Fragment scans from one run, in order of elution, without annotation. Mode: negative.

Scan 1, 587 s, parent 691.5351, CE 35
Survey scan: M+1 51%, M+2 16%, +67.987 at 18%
646.531 / 100, 628.521 / 81, 646.610 / 24, 390.372 / 6, 645.527 / 4, 313.827 / 3, 432.380 / 3, 333.810 / 2, 121.037 / 2, 449.437 / 2, 497.450 / 2, 510.346 / 2, 481.786 / 2, 147.067 / 2, 86.031 / 2, 628.476 / 2

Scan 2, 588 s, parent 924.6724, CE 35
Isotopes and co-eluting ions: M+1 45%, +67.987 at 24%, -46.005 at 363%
112.985 / 100, 231.978 / 25, 366.154 / 22, 289.082 / 22, 246.160 / 20, 105.031 / 13

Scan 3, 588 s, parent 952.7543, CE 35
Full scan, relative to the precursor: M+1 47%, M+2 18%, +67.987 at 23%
892.734 / 100, 847.676 / 42, 731.629 / 29, 952.758 / 12, 195.005 / 4, 757.650 / 3, 240.063 / 2, 939.102 / 2, 591.622 / 2, 172.829 / 2, 726.115 / 2, 919.994 / 2, 472.520 / 2, 183.204 / 2, 124.972 / 1, 149.076 / 1, 102.026 / 1

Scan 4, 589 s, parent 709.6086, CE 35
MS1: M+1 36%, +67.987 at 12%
663.614 / 100, 709.616 / 82, 345.730 / 46, 353.664 / 43, 109.905 / 42, 127.888 / 42, 221.224 / 40, 153.089 / 39

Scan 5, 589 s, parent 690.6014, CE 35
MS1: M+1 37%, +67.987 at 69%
690.599 / 100, 614.586 / 84, 554.334 / 76, 98.062 / 54, 88.881 / 46, 173.152 / 44, 86.090 / 44, 296.901 / 43, 195.824 / 43

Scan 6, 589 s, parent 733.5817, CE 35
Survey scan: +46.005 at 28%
628.522 / 100, 688.578 / 83, 698.631 / 26, 409.156 / 25, 655.495 / 23, 162.996 / 21, 290.057 / 21, 175.971 / 19, 138.121 / 18, 118.123 / 15, 128.006 / 15, 108.017 / 14, 92.925 / 11

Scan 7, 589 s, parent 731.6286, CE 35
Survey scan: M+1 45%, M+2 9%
685.438 / 100, 553.340 / 73, 595.388 / 51, 463.290 / 43, 646.618 / 30, 462.288 / 28, 84.009 / 22, 552.339 / 16, 594.386 / 9, 375.240 / 8, 390.376 / 8, 337.374 / 7, 536.098 / 7

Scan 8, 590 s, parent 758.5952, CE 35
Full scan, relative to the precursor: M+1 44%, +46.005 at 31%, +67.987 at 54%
110.975 / 100, 712.641 / 45, 712.456 / 40, 240.239 / 19, 216.189 / 18, 467.688 / 16, 158.975 / 16, 345.972 / 16, 131.943 / 13, 130.050 / 12, 94.925 / 8, 102.120 / 8

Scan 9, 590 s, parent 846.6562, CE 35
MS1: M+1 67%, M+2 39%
846.656 / 100, 810.682 / 11, 800.960 / 9, 695.379 / 8, 637.849 / 8, 388.792 / 7, 189.057 / 7, 124.987 / 6, 140.070 / 6, 142.058 / 5, 133.099 / 5, 114.973 / 5, 122.906 / 5, 97.892 / 4, 94.072 / 4

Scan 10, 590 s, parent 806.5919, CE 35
628.521 / 100, 760.617 / 62, 627.518 / 26, 158.974 / 17, 100.933 / 13, 115.920 / 8, 742.607 / 3, 610.510 / 3, 670.568 / 1, 730.571 / 1

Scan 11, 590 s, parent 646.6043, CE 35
646.612 / 100, 390.372 / 41, 600.374 / 29, 490.197 / 28, 227.877 / 27, 356.244 / 27, 224.950 / 25, 490.733 / 24, 220.965 / 24, 245.269 / 23, 280.325 / 22

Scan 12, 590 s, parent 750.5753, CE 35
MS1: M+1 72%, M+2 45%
102.956 / 100, 691.698 / 49, 461.794 / 45, 339.856 / 43, 191.896 / 35, 208.183 / 33, 128.132 / 28, 107.117 / 25, 104.918 / 22

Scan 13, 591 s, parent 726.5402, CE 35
680.624 / 100, 112.986 / 60, 711.534 / 39, 673.254 / 29, 138.172 / 25, 460.389 / 24, 706.123 / 23, 331.344 / 22, 135.928 / 21, 95.864 / 21, 301.958 / 20

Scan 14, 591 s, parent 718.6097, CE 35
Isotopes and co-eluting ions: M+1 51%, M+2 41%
682.638 / 100, 718.615 / 57, 337.349 / 8, 383.354 / 8, 426.396 / 5, 438.397 / 4, 267.233 / 3, 255.234 / 2, 382.370 / 2, 682.533 / 2, 672.364 / 2, 174.956 / 1, 365.343 / 1, 378.374 / 1

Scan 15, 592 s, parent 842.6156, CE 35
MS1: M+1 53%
158.975 / 100, 100.933 / 77, 115.920 / 40, 796.560 / 28, 778.547 / 17, 706.500 / 7, 560.409 / 6, 702.772 / 5, 203.758 / 5, 406.783 / 4, 676.657 / 4, 130.983 / 4, 349.828 / 4, 351.047 / 4, 139.043 / 3, 103.955 / 2

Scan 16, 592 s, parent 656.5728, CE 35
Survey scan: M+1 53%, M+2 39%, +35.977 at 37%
656.573 / 100, 299.896 / 26, 440.968 / 25, 201.062 / 24, 582.209 / 22, 148.920 / 22, 153.925 / 21, 105.086 / 21, 268.216 / 20, 115.080 / 19, 102.048 / 19

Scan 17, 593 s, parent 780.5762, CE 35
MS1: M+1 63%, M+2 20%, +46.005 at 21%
158.975 / 100, 100.933 / 65, 115.920 / 42, 96.959 / 37, 529.452 / 14, 348.225 / 13, 313.193 / 13, 242.863 / 12, 470.306 / 12, 656.334 / 12, 267.331 / 11, 96.969 / 10

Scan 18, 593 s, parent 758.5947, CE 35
110.975 / 100, 712.461 / 35, 675.148 / 24, 222.978 / 22, 173.945 / 22, 213.130 / 19, 184.861 / 16, 147.182 / 15, 93.013 / 13, 109.055 / 12, 108.877 / 12

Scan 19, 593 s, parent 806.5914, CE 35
628.520 / 100, 760.617 / 57, 627.517 / 30, 158.974 / 7, 100.933 / 6, 115.920 / 3, 610.511 / 3, 742.607 / 3

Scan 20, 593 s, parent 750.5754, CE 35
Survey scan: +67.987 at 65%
102.956 / 100, 682.628 / 67, 284.956 / 64, 168.178 / 56, 135.842 / 44, 98.123 / 36

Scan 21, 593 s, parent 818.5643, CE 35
792.941 / 100, 134.865 / 92, 763.604 / 91, 487.919 / 90, 480.399 / 86, 393.242 / 83, 197.012 / 82, 173.028 / 76, 204.026 / 72, 102.956 / 60, 129.030 / 58

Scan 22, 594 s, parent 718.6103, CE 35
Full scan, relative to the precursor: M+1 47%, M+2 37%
682.638 / 100, 718.615 / 58, 337.349 / 10, 383.354 / 9, 426.397 / 5, 438.397 / 4, 255.234 / 3, 682.534 / 2, 267.233 / 2, 382.370 / 2, 682.566 / 2, 408.385 / 1

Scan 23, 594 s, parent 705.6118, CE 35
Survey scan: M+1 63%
620.600 / 100, 84.009 / 69, 484.520 / 53, 609.335 / 53, 341.274 / 50, 504.888 / 47

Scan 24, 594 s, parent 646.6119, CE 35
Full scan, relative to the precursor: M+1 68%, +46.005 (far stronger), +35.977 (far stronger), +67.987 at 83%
646.616 / 100, 390.372 / 30, 427.945 / 25, 295.692 / 25, 239.028 / 23, 309.252 / 23, 600.578 / 23, 487.552 / 21, 242.783 / 20, 78.088 / 20

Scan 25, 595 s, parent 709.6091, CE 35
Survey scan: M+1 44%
663.616 / 100, 619.568 / 48, 697.152 / 14, 444.423 / 11, 412.022 / 11, 529.973 / 10, 696.590 / 10, 141.006 / 9, 210.891 / 9

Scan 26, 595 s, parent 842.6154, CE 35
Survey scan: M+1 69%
158.975 / 100, 100.933 / 75, 115.920 / 47, 796.558 / 23, 778.546 / 13, 750.608 / 12, 706.500 / 9, 793.630 / 4, 319.713 / 4, 305.064 / 4, 646.638 / 4, 566.490 / 4, 477.293 / 4, 130.983 / 4, 128.855 / 3, 210.852 / 3, 140.824 / 3, 126.911 / 3, 112.985 / 3, 118.930 / 2, 103.937 / 2, 107.997 / 2

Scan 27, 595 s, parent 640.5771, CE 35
570.790 / 100, 329.064 / 96, 257.162 / 90, 439.667 / 86, 239.178 / 86, 432.520 / 84, 82.940 / 81, 492.125 / 79, 101.034 / 78, 319.211 / 75

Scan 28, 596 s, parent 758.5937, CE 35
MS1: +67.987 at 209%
712.458 / 100, 110.975 / 71, 618.184 / 39, 520.406 / 35, 501.367 / 32, 487.840 / 31, 256.027 / 30, 430.526 / 30, 243.138 / 28, 454.693 / 28, 187.851 / 24, 135.987 / 23, 95.001 / 22, 136.890 / 21

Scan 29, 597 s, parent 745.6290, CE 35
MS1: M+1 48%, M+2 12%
306.689 / 100, 526.542 / 91, 455.465 / 88, 387.256 / 82, 642.624 / 77, 406.972 / 75, 314.866 / 72, 429.765 / 71, 404.882 / 70, 337.910 / 66, 212.942 / 64, 118.065 / 55, 85.060 / 31

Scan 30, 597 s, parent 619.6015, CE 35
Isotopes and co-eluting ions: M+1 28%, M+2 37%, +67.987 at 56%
213.185 / 100, 616.079 / 75, 224.146 / 60, 611.589 / 60, 324.929 / 57, 130.922 / 56, 284.736 / 55, 301.208 / 53, 90.974 / 51

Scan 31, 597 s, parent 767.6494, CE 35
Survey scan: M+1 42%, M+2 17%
682.633 / 100, 631.521 / 14, 337.346 / 12, 721.574 / 12, 629.518 / 7, 383.351 / 6, 267.232 / 6, 419.197 / 5, 362.230 / 5, 454.182 / 5, 438.392 / 5, 599.178 / 4, 255.232 / 4, 701.584 / 4, 214.820 / 4, 244.898 / 4, 137.157 / 4, 150.992 / 3, 114.922 / 3, 89.999 / 2, 101.965 / 2

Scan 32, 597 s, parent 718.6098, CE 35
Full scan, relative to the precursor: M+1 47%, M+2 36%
682.638 / 100, 718.615 / 57, 383.354 / 11, 337.348 / 10, 426.396 / 7, 438.396 / 5, 267.233 / 3, 672.631 / 2, 682.533 / 2, 255.233 / 2, 382.370 / 2, 664.628 / 1, 408.386 / 1, 646.616 / 1

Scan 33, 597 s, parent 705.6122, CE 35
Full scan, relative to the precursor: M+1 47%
84.009 / 100, 620.601 / 86, 452.519 / 74, 496.563 / 72, 411.939 / 70, 565.042 / 69, 97.015 / 62, 158.856 / 62, 111.920 / 60, 84.037 / 58

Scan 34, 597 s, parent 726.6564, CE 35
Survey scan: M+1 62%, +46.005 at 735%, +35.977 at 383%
726.666 / 100, 424.382 / 40, 267.233 / 20, 402.322 / 17, 337.348 / 13, 112.985 / 12, 680.619 / 10, 130.051 / 7, 302.375 / 7, 287.092 / 7, 162.986 / 7, 258.180 / 7, 271.249 / 7, 139.951 / 7, 217.796 / 7, 459.336 / 6, 288.948 / 6, 84.961 / 6, 94.865 / 6, 155.093 / 6

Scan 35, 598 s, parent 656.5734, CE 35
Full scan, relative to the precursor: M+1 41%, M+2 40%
656.569 / 100, 610.602 / 64, 578.538 / 55, 198.125 / 54, 448.892 / 50, 267.140 / 49, 499.926 / 46, 610.041 / 45, 113.909 / 44, 98.042 / 41

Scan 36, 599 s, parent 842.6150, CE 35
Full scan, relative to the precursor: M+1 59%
158.975 / 100, 796.561 / 85, 100.933 / 71, 115.920 / 40, 778.549 / 29, 706.496 / 27, 484.397 / 19, 295.336 / 19, 513.983 / 19, 667.172 / 18, 239.802 / 17, 256.034 / 16, 170.073 / 14, 241.087 / 13, 144.822 / 11, 126.993 / 11, 100.936 / 11, 112.985 / 10, 111.063 / 9

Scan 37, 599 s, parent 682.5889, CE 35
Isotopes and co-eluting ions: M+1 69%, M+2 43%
506.321 / 100, 638.418 / 59, 505.319 / 31, 112.985 / 14, 638.605 / 9, 350.765 / 9, 295.817 / 7, 295.775 / 7, 266.865 / 7, 245.948 / 7

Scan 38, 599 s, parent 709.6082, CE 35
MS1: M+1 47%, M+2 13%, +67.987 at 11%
619.570 / 100, 421.706 / 68, 193.243 / 68, 395.213 / 66, 146.016 / 62, 128.013 / 60

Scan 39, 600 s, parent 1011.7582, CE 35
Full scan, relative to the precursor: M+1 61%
1011.759 / 100, 281.247 / 56, 255.231 / 39, 828.560 / 4, 271.706 / 4, 687.682 / 4, 357.145 / 4, 221.213 / 4, 514.871 / 4, 367.707 / 4, 410.059 / 4, 142.074 / 4, 143.106 / 3, 191.839 / 3, 214.837 / 3, 162.937 / 3, 134.127 / 3, 127.032 / 3, 111.059 / 3, 113.976 / 3, 132.042 / 3, 102.871 / 2

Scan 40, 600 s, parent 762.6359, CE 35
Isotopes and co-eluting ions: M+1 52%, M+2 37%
628.521 / 100, 718.570 / 64, 726.659 / 41, 627.518 / 18, 728.665 / 15, 702.539 / 9, 402.320 / 9, 374.289 / 5, 700.562 / 4, 610.510 / 3, 130.050 / 3, 118.050 / 2, 717.567 / 2, 628.459 / 2, 295.264 / 1, 646.529 / 1, 403.324 / 1, 283.263 / 1

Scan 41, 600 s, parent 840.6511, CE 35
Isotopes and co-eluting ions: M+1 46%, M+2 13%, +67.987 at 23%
794.559 / 100, 776.548 / 39, 112.985 / 33, 726.659 / 8, 687.482 / 6, 429.698 / 4, 727.342 / 4, 468.061 / 4, 444.402 / 4, 402.320 / 4, 713.047 / 4, 157.058 / 3, 343.265 / 3, 186.781 / 3, 141.910 / 3, 123.941 / 2, 103.119 / 2, 92.024 / 2, 89.948 / 2, 93.993 / 2

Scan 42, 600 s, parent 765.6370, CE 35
629.521 / 100, 719.570 / 71, 727.662 / 40, 628.521 / 26, 627.518 / 24, 703.539 / 11, 765.637 / 9, 729.669 / 6, 403.322 / 5, 402.319 / 5, 611.510 / 4, 374.290 / 3, 701.565 / 3, 521.539 / 3, 719.371 / 3, 375.291 / 3, 130.050 / 3, 718.566 / 2, 288.227 / 2, 205.138 / 2, 211.108 / 2, 172.935 / 2

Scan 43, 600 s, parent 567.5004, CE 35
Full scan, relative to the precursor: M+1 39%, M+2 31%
464.075 / 100, 208.858 / 98, 477.356 / 97, 286.848 / 90

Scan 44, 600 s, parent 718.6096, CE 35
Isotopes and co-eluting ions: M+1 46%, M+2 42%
682.637 / 100, 718.614 / 59, 672.633 / 13, 672.364 / 12, 337.348 / 11, 383.353 / 8, 426.397 / 6, 540.265 / 6, 628.524 / 5, 365.343 / 4, 438.394 / 4, 396.339 / 4, 174.956 / 4, 255.233 / 4, 515.569 / 4, 242.944 / 4, 121.934 / 4, 694.208 / 4, 146.853 / 4, 185.815 / 3, 409.987 / 3, 355.809 / 3

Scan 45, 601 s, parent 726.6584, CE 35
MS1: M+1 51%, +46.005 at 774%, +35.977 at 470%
726.665 / 100, 424.381 / 50, 680.622 / 30, 337.349 / 22, 267.233 / 22, 402.323 / 19, 112.986 / 17, 382.369 / 15, 650.609 / 13, 130.051 / 13, 118.051 / 11, 295.264 / 10, 594.383 / 9, 374.292 / 8, 406.369 / 8, 283.265 / 7, 337.327 / 7, 434.407 / 7, 95.949 / 7, 598.390 / 6, 133.976 / 6, 172.889 / 6

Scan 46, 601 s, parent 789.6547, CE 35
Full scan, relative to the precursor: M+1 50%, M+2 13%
753.676 / 100, 753.836 / 51, 338.698 / 42, 307.773 / 40, 306.082 / 39, 153.180 / 35, 201.955 / 35, 161.853 / 34, 160.828 / 30

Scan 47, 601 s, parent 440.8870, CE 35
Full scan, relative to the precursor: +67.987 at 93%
174.955 / 100, 304.913 / 81, 146.960 / 38, 86.117 / 5, 121.055 / 5

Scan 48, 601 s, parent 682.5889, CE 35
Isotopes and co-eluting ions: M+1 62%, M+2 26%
506.320 / 100, 638.415 / 57, 505.319 / 22, 112.985 / 10, 643.480 / 9, 92.066 / 7, 226.061 / 7

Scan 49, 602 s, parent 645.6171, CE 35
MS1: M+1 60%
645.617 / 100, 213.185 / 24, 227.200 / 15, 112.985 / 13, 627.027 / 8

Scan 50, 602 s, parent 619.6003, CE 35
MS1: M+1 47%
619.602 / 100, 213.185 / 16, 241.216 / 15, 227.201 / 13, 199.169 / 8, 573.345 / 8, 604.271 / 7, 253.813 / 6, 331.841 / 6, 583.055 / 5, 304.685 / 5, 169.200 / 5, 302.993 / 5

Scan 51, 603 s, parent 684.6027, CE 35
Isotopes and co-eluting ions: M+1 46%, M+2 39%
506.321 / 100, 638.417 / 40, 505.319 / 22, 112.985 / 19, 684.601 / 11, 567.713 / 9, 626.221 / 8, 303.999 / 8, 666.561 / 8, 272.138 / 7, 239.961 / 7

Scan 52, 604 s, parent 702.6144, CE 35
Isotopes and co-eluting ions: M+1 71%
656.572 / 100, 444.789 / 94, 304.914 / 92, 293.757 / 85, 593.034 / 83, 344.979 / 80, 91.115 / 76, 390.249 / 75, 106.885 / 71

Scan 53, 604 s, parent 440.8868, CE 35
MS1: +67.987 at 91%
174.955 / 100, 304.913 / 97, 146.960 / 34, 116.877 / 8, 143.147 / 8, 315.275 / 7, 162.039 / 7, 261.063 / 7, 81.050 / 6

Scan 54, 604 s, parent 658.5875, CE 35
480.295 / 100, 612.392 / 73, 375.237 / 19, 462.285 / 15, 154.101 / 3, 391.232 / 3, 420.405 / 2, 419.147 / 2, 89.933 / 2, 594.378 / 2, 133.153 / 2, 251.201 / 2, 93.935 / 2, 84.070 / 2

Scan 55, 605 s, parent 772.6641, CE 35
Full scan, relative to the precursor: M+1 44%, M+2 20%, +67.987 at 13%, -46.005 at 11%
594.381 / 100, 726.659 / 86, 462.284 / 71, 726.479 / 59, 374.289 / 14, 402.320 / 11, 375.239 / 8, 118.050 / 6, 767.211 / 4, 624.572 / 4, 408.488 / 4, 100.933 / 3, 151.087 / 3, 116.034 / 3, 102.876 / 2, 86.960 / 2

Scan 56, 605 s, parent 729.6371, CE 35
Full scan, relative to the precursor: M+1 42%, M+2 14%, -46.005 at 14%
683.641 / 100, 729.639 / 22, 338.352 / 11, 502.812 / 10, 706.284 / 9, 351.069 / 9, 98.872 / 8, 180.016 / 8, 148.111 / 8

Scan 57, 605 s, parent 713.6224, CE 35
667.647 / 100, 713.627 / 50, 411.405 / 9, 267.233 / 8, 410.401 / 6, 367.380 / 5, 368.363 / 5, 577.361 / 5, 667.415 / 5, 393.395 / 5, 366.374 / 5, 423.404 / 4, 422.402 / 4, 631.624 / 4, 268.236 / 4, 409.389 / 4, 367.357 / 3, 667.546 / 2, 535.315 / 2, 601.613 / 2, 666.644 / 2, 408.386 / 2

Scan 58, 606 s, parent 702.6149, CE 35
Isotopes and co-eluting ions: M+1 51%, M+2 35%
667.644 / 100, 332.941 / 90, 99.131 / 68, 138.864 / 67, 474.029 / 67, 272.967 / 62, 157.046 / 61, 154.140 / 61, 507.169 / 59

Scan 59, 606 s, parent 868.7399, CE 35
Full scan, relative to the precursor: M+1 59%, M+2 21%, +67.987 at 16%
868.740 / 100, 822.586 / 85, 280.263 / 85, 543.480 / 33, 728.533 / 17, 736.940 / 17, 856.655 / 16, 792.531 / 15, 736.174 / 15, 686.157 / 14, 256.966 / 14, 234.894 / 12, 116.949 / 9

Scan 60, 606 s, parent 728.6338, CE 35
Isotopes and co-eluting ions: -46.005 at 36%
682.637 / 100, 337.348 / 16, 728.631 / 14, 383.353 / 13, 150.860 / 6, 279.770 / 6, 420.804 / 6

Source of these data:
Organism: Homo sapiens
Acquired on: Obitrap ID-X Tribrid
This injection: method: HILIC, negative ESI, metabolomics; material: tibial bone; time: 872 days post-mortem; clinical group: deceased body donor; decomposition stage: Skeletonised
Title: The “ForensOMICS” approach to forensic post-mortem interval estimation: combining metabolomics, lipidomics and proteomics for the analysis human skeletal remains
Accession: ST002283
